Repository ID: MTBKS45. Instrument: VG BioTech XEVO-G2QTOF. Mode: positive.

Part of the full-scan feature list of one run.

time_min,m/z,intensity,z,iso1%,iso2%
11.14,112.086,2.7e2,-,-,-
11.14,251.184,2.7e2,-,-,-
11.14,142.097,3.0e2,-,-,-
11.14,421.364,4.3e2,-,-,-
11.14,504.335,3.0e2,-,-,-
11.14,747.563,2.8e2,-,-,-
11.14,391.285,4.0e2,-,-,-
11.14,415.277,3.1e2,1,40,-
11.14,355.284,4.6e2,-,-,-
11.14,422.385,3.6e2,-,-,-
11.15,503.329,5.9e2,-,-,-
11.15,334.306,2.8e2,-,-,-
11.15,171.145,5.6e2,-,-,-
11.15,465.374,4.1e2,-,-,-
11.15,130.159,3.8e2,-,-,-
11.15,215.125,2.9e2,-,-,-
11.15,575.413,3.8e2,-,-,-
11.15,703.541,3.2e2,-,-,-
11.15,328.269,3.1e2,-,-,-
11.15,195.123,2.8e2,-,-,-
11.15,439.389,3.6e2,-,-,-
11.15,635.402,3.5e2,-,-,-
11.15,487.355,5.6e2,-,-,-
11.16,271.186,4.8e2,-,-,-
11.16,794.271,4.2e2,-,-,-
11.16,548.366,2.8e2,-,-,-
11.16,378.327,2.8e2,-,-,-
11.16,174.127,4.9e2,-,-,-
11.16,679.439,3.7e2,-,-,-
11.16,149.021,4.1e2,-,-,-
11.16,484.387,3.3e2,-,-,-
11.17,271.191,3.4e2,-,-,-
11.17,635.408,5.4e2,-,-,-
11.17,679.449,3.5e2,-,-,-
11.17,249.205,3.5e2,-,-,-
11.18,487.368,3.8e2,-,-,-
11.18,502.377,2.8e2,-,-,-
11.18,151.098,3.0e2,-,-,-
11.19,591.385,6.1e2,1,30,-
11.19,421.346,3.5e2,-,-,-
11.19,112.088,3.0e2,-,-,-
11.19,459.309,5.1e2,-,-,-
11.19,102.128,3.3e2,-,-,-
11.19,257.263,2.8e2,-,-,-
11.19,170.095,4.7e2,-,-,-
11.19,359.237,2.8e2,-,-,-
11.19,723.467,2.8e2,-,-,-
11.19,182.194,3.6e2,-,-,-
11.19,643.259,3.0e2,-,-,-
11.20,487.359,5.5e2,-,-,-
11.20,338.348,3.3e2,-,-,-
11.20,215.132,2.7e2,-,-,-
11.20,394.347,3.7e2,-,-,-
11.20,527.429,3.1e2,-,-,-
11.20,273.168,6.1e2,1,11,-
11.20,615.498,2.7e2,-,-,-
11.20,487.365,4.0e2,-,-,-
11.20,229.140,3.1e2,-,-,-
11.21,483.409,4.9e2,-,-,-
11.21,149.024,4.7e2,-,-,-
11.21,547.355,4.5e2,-,-,-
11.21,394.358,3.3e2,-,-,-
11.21,548.367,3.0e2,-,-,-
11.21,355.283,5.5e2,-,-,-
11.21,377.320,4.5e2,-,-,-
11.21,333.300,3.8e2,-,-,-
11.21,271.190,5.7e2,-,-,-
11.21,527.437,3.0e2,-,-,-
11.21,242.284,2.9e2,-,-,-
11.22,531.376,3.4e2,-,-,-
11.22,158.095,3.2e2,-,-,-
11.22,170.098,4.1e2,-,-,-
11.22,354.282,2.9e2,-,-,-
11.22,279.102,3.7e2,-,-,-
11.22,793.247,4.0e2,-,-,-
11.22,443.346,3.3e2,-,-,-
11.22,527.444,3.2e2,-,-,-
11.23,421.356,4.4e2,-,-,-
11.23,438.369,3.3e2,-,-,-
11.23,354.284,3.2e2,-,-,-
11.23,174.132,3.0e2,-,-,-
11.23,571.465,2.7e2,-,-,-
11.23,172.132,2.7e2,-,-,-
11.23,249.206,3.6e2,-,-,-
11.23,767.489,3.2e2,-,-,-
11.25,679.441,4.7e2,1,40,-
11.25,391.284,4.5e2,-,-,-
11.25,112.087,2.9e2,-,-,-
11.25,591.395,5.5e2,-,-,-
11.25,102.129,3.4e2,-,-,-
11.25,359.242,3.1e2,-,-,-
11.25,557.099,3.5e2,-,-,-
11.25,158.099,3.2e2,-,-,-
11.25,723.471,3.0e2,1,37,-
11.25,355.280,2.7e2,-,-,-
11.26,371.262,3.4e2,-,-,-
11.26,282.222,3.7e2,-,-,-
11.26,115.087,3.4e2,-,-,-
11.26,338.340,2.8e2,-,-,-
11.26,459.314,5.4e2,-,-,-
11.26,377.328,4.2e2,-,-,-
11.27,658.502,5.5e2,-,-,-
11.27,371.255,3.3e2,-,-,-
11.27,187.127,3.1e2,-,-,-
11.27,594.279,4.1e2,-,-,-
11.27,538.166,5.6e2,-,-,-
11.27,658.514,4.1e2,1,34,-
11.27,620.255,4.0e2,-,-,-
11.27,614.477,3.5e2,-,-,-
11.27,245.112,2.9e2,-,-,-
11.27,377.319,2.8e2,-,-,-
11.28,443.325,4.0e2,-,-,-
11.28,592.267,3.2e2,-,-,-
11.28,635.422,4.0e2,-,-,-
11.28,487.363,3.8e2,-,-,-
11.28,215.127,4.5e2,-,-,-
11.28,355.285,3.7e2,-,-,-
11.28,570.472,3.0e2,-,-,-
11.28,679.436,4.7e2,-,-,-
11.28,415.281,3.5e2,-,-,-
11.28,249.205,2.8e2,-,-,-
11.28,723.476,2.7e2,-,-,-
11.28,560.091,2.7e2,-,-,-
11.29,635.413,5.9e2,1,43,-
11.29,377.323,2.9e2,-,-,-
11.29,591.385,5.9e2,-,-,-
11.29,174.127,5.8e2,-,-,-
11.29,171.150,5.8e2,-,-,-
11.29,538.161,5.9e2,-,-,-
11.29,459.307,5.0e2,-,-,-
11.29,487.371,3.3e2,-,-,-
11.29,232.014,2.9e2,-,-,-
11.29,149.023,2.8e2,-,-,-
11.29,336.327,2.7e2,-,-,-
11.29,559.093,4.2e2,-,-,-
11.29,287.166,4.1e2,-,-,-
11.29,391.284,3.5e2,-,-,-
11.30,723.463,3.7e2,-,-,-
11.30,354.287,2.8e2,-,-,-
11.30,158.097,2.7e2,-,-,-
11.30,487.361,3.3e2,-,-,-
11.30,614.491,3.6e2,-,-,-
11.30,377.330,3.2e2,-,-,-
11.30,658.512,2.7e2,-,-,-
11.30,482.403,5.2e2,-,-,-
11.30,459.314,4.3e2,-,-,-
11.30,527.440,2.6e2,-,-,-
11.30,415.284,6.4e2,-,-,-
11.31,438.375,4.9e2,-,-,-
11.31,375.214,6.1e2,-,-,-
11.31,570.472,3.7e2,-,-,-
11.31,527.429,2.7e2,-,-,-
11.31,207.158,2.7e2,-,-,-
11.31,429.237,2.6e2,-,-,-
11.31,559.100,2.9e2,-,-,-
11.31,635.412,5.3e2,-,-,-
11.31,130.159,3.5e2,-,-,-
11.31,103.956,3.1e2,-,-,-
11.32,415.291,5.6e2,-,-,-
11.32,355.282,3.5e2,-,-,-
11.32,526.426,5.6e2,-,-,-
11.32,635.419,3.9e2,-,-,-
11.32,249.205,3.6e2,-,-,-
11.32,359.240,3.1e2,-,-,-
11.33,399.310,6.1e2,-,-,-
11.33,557.102,3.3e2,-,-,-
11.33,443.337,5.4e2,-,-,-
11.33,377.325,3.4e2,-,-,-
11.33,614.494,3.0e2,-,-,-
11.33,415.285,5.1e2,-,-,-
11.33,443.330,5.6e2,-,-,-
11.33,459.313,5.3e2,-,-,-
11.33,415.278,5.1e2,-,-,-
11.34,723.472,4.4e2,-,-,-
11.34,635.410,5.3e2,-,-,-
11.34,182.190,5.9e2,-,-,-
11.34,282.277,3.4e2,-,-,-
11.34,679.452,3.0e2,-,-,-
11.34,158.094,2.9e2,-,-,-
11.34,371.258,5.4e2,-,-,-
11.34,438.382,3.2e2,-,-,-
11.34,233.081,3.6e2,-,-,-
11.34,115.086,3.3e2,-,-,-
11.34,391.288,2.8e2,1,34,-
11.34,354.285,2.7e2,-,-,-
11.35,158.097,3.0e2,-,-,-
11.35,723.472,3.1e2,-,-,-
11.35,199.181,2.7e2,-,-,-
11.35,215.124,5.6e2,-,-,-
11.35,217.105,5.5e2,-,-,-
11.36,503.333,5.8e2,1,24,-
11.36,487.360,3.7e2,-,-,-
11.36,635.402,3.6e2,-,-,-
11.36,592.392,2.9e2,-,-,-
11.36,187.127,3.0e2,-,-,-
11.36,359.238,3.7e2,-,-,-
11.36,429.237,2.8e2,-,-,-
11.37,547.362,6.1e2,-,-,-
11.37,338.336,5.6e2,-,-,-
11.37,591.382,3.9e2,-,-,-
11.37,215.128,4.5e2,-,-,-
11.37,355.281,4.2e2,-,-,-
11.37,399.302,3.5e2,-,-,-
11.37,429.246,3.1e2,-,-,-
11.37,482.414,2.7e2,-,-,-
11.37,245.115,6.5e2,-,-,-
11.37,182.193,6.0e2,-,-,-
11.37,231.099,2.9e2,-,-,-
11.37,217.102,4.0e2,-,-,-
11.38,371.257,4.2e2,-,-,-
11.38,215.125,5.3e2,-,-,-
11.38,233.078,5.0e2,-,-,-
11.38,399.309,4.3e2,-,-,-
11.38,547.353,4.2e2,1,43,23
11.38,482.411,3.0e2,-,-,-
11.38,635.416,5.9e2,-,-,-
11.38,459.313,3.8e2,-,-,-
11.38,158.092,3.2e2,-,-,-
11.39,375.215,6.3e2,-,-,-
11.39,289.144,4.3e2,-,-,-
11.39,484.409,3.8e2,-,-,-
11.39,547.371,5.0e2,-,-,-
11.39,443.337,3.9e2,-,-,-
11.40,424.303,5.1e2,-,-,-
11.40,407.332,3.4e2,-,-,-
11.40,355.286,3.4e2,-,-,-
11.40,371.257,3.8e2,-,-,-
11.40,429.299,3.5e2,1,23,-
11.40,327.193,2.8e2,-,-,-
11.40,547.361,4.6e2,-,-,-
11.40,526.436,4.1e2,-,-,-
11.40,424.316,3.2e2,-,-,-
11.40,429.243,3.5e2,-,-,-
11.40,457.346,2.8e2,-,-,-
11.40,473.331,3.2e2,-,-,-
11.40,438.379,3.2e2,-,-,-
11.40,592.390,2.9e2,-,-,-
11.41,385.350,3.8e2,-,-,-
11.41,385.272,3.5e2,-,-,-
11.41,443.338,3.0e2,-,-,-
11.41,385.275,3.6e2,-,-,-
11.41,187.127,2.7e2,-,-,-
11.42,547.369,5.0e2,-,-,-
11.42,371.259,3.7e2,-,-,-
11.42,339.340,3.6e2,-,-,-
11.42,249.207,2.8e2,-,-,-
11.42,231.097,3.0e2,-,-,-
11.42,723.474,2.9e2,-,-,-
11.42,359.242,3.6e2,-,-,-
11.42,122.924,2.7e2,-,-,-
11.43,182.196,4.5e2,-,-,-
11.43,384.344,3.6e2,-,-,-
11.43,679.449,3.6e2,-,-,-
11.43,130.161,2.8e2,-,-,-
11.43,112.084,3.6e2,-,-,-
11.44,424.306,3.9e2,-,-,-
11.44,354.287,3.2e2,-,-,-
11.44,339.347,2.8e2,-,-,-
11.44,217.106,4.6e2,-,-,-
11.44,270.284,2.6e2,-,-,-
11.44,130.158,2.9e2,-,-,-
11.44,289.147,2.7e2,-,-,-
11.44,231.101,4.6e2,-,-,-
11.45,170.099,3.4e2,-,-,-
11.45,503.324,2.7e2,-,-,-
11.45,359.238,3.3e2,-,-,-
11.45,289.139,2.8e2,-,-,-
11.45,215.126,6.2e2,-,-,-
11.46,207.161,2.6e2,-,-,-
11.46,375.212,6.2e2,-,-,-
11.46,423.311,3.5e2,-,-,-
11.46,245.114,5.2e2,-,-,-
11.46,158.096,3.2e2,-,-,-
11.46,547.367,2.8e2,1,46,-
11.46,173.079,3.4e2,-,-,-
11.46,262.179,2.9e2,-,-,-
11.47,287.157,5.3e2,-,-,-
11.47,102.128,3.8e2,-,-,-
11.47,391.291,3.1e2,-,-,-
11.47,170.096,4.9e2,-,-,-
11.47,249.209,3.7e2,-,-,-
11.47,650.119,3.5e2,-,-,-
11.47,649.123,3.5e2,-,-,-
11.48,289.139,3.6e2,-,-,-
11.48,339.349,3.0e2,-,-,-
11.48,273.172,6.4e2,-,-,-
11.48,406.333,2.8e2,-,-,-
11.48,234.019,2.7e2,-,-,-
11.49,104.108,4.2e2,-,-,-
11.49,139.915,4.1e2,-,-,-
11.49,249.205,3.3e2,-,-,-
11.49,375.214,5.2e2,-,-,-
11.49,384.344,2.7e2,-,-,-
11.49,233.082,5.4e2,-,-,-
11.49,217.103,3.9e2,-,-,-
11.50,170.098,4.2e2,-,-,-
11.50,459.312,3.5e2,-,-,-
11.50,406.336,3.1e2,-,-,-
11.50,354.291,3.1e2,-,-,-
11.50,231.099,4.4e2,-,-,-
11.51,503.330,2.7e2,-,-,-
11.51,217.107,4.6e2,-,-,-
11.51,368.306,3.0e2,-,-,-
11.51,406.331,3.0e2,-,-,-
11.52,171.152,3.6e2,-,-,-
11.52,338.342,5.2e2,-,-,-
11.52,173.079,3.2e2,-,-,-
11.52,229.143,5.5e2,-,-,-
11.52,170.096,3.7e2,-,-,-
11.52,249.208,3.2e2,-,-,-
11.53,231.101,3.5e2,-,-,-
11.53,629.274,5.5e2,1,47,-
11.53,655.273,3.8e2,-,-,-
11.53,640.283,3.6e2,-,-,-
11.53,102.128,3.2e2,-,-,-
11.53,621.279,3.0e2,-,-,-
11.53,187.131,2.8e2,-,-,-
11.54,170.098,4.7e2,-,-,-
11.54,115.087,2.7e2,-,-,-
11.54,647.252,6.5e2,-,-,-
11.54,651.285,5.0e2,1,36,-
11.54,233.082,3.2e2,-,-,-
11.54,623.288,3.2e2,-,-,-
11.54,639.286,3.0e2,-,-,-
11.56,279.098,5.9e2,-,-,-
11.56,429.240,4.5e2,-,-,-
11.56,170.094,4.4e2,-,-,-
11.56,171.150,4.8e2,-,-,-
11.56,112.090,4.5e2,-,-,-
11.56,233.081,4.2e2,-,-,-
11.56,289.139,3.4e2,-,-,-
11.56,646.246,3.3e2,-,-,-
11.56,280.099,2.7e2,-,-,-
11.56,354.288,2.7e2,-,-,-
11.57,249.208,2.9e2,-,-,-
11.58,158.097,3.6e2,-,-,-
11.58,273.166,5.0e2,-,-,-
11.59,429.247,4.7e2,-,-,-
11.59,112.087,5.6e2,-,-,-
11.59,591.391,2.7e2,-,-,-
11.59,289.140,3.9e2,-,-,-
11.59,139.915,3.4e2,-,-,-
11.59,375.219,6.2e2,-,-,-
11.60,391.292,3.5e2,-,-,-
11.60,136.023,3.2e2,-,-,-
11.60,233.079,4.0e2,-,-,-
11.60,310.325,2.8e2,-,-,-
11.60,249.204,3.7e2,-,-,-
11.60,236.170,3.1e2,-,-,-
11.60,433.233,2.6e2,-,-,-
11.60,338.348,3.7e2,-,-,-
11.60,449.202,3.2e2,-,-,-
11.60,217.106,4.4e2,-,-,-
11.60,171.149,4.2e2,-,-,-
11.60,187.127,3.3e2,-,-,-
11.61,279.092,6.2e2,-,-,-
11.61,102.092,2.8e2,-,-,-
11.61,442.287,2.7e2,-,-,-
11.61,449.194,2.7e2,-,-,-
11.61,174.128,5.2e2,-,-,-
11.62,158.099,4.4e2,-,-,-
11.63,215.129,5.3e2,-,-,-
11.63,182.191,4.9e2,-,-,-
11.63,233.081,5.1e2,-,-,-
11.63,251.185,3.3e2,-,-,-
11.63,368.306,3.0e2,1,24,-
11.64,229.142,5.9e2,-,-,-
11.64,503.347,2.7e2,-,-,-
11.64,112.089,4.6e2,-,-,-
11.64,102.127,3.6e2,-,-,-
11.64,174.132,4.0e2,-,-,-
11.64,122.924,3.1e2,-,-,-
11.64,102.090,2.8e2,-,-,-
11.65,415.281,2.6e2,-,-,-
11.65,207.162,3.5e2,-,-,-
11.65,231.101,4.2e2,-,-,-
11.66,284.298,2.7e2,-,-,-
11.66,171.149,5.7e2,-,-,-
11.66,215.125,6.4e2,-,-,-
11.66,158.096,2.8e2,-,-,-
11.67,217.105,4.7e2,-,-,-
11.67,234.021,3.8e2,-,-,-
11.67,327.192,2.6e2,-,-,-
11.67,130.159,3.2e2,-,-,-
11.67,547.360,3.1e2,-,-,-
11.68,215.128,3.5e2,-,-,-
11.68,102.129,3.8e2,-,-,-
11.69,261.148,2.8e2,-,-,-
11.69,422.326,6.4e2,-,-,-
11.70,245.117,6.4e2,-,-,-
11.70,820.523,4.7e2,1,46,-
11.70,187.126,2.7e2,-,-,-
11.70,249.211,3.7e2,-,-,-
11.70,279.092,5.0e2,1,30,-
11.70,139.915,3.1e2,-,-,-
11.71,233.083,3.6e2,-,-,-
11.71,170.097,4.6e2,-,-,-
11.71,217.107,3.1e2,-,-,-
11.72,217.103,3.1e2,-,-,-
11.72,338.341,2.7e2,-,-,-
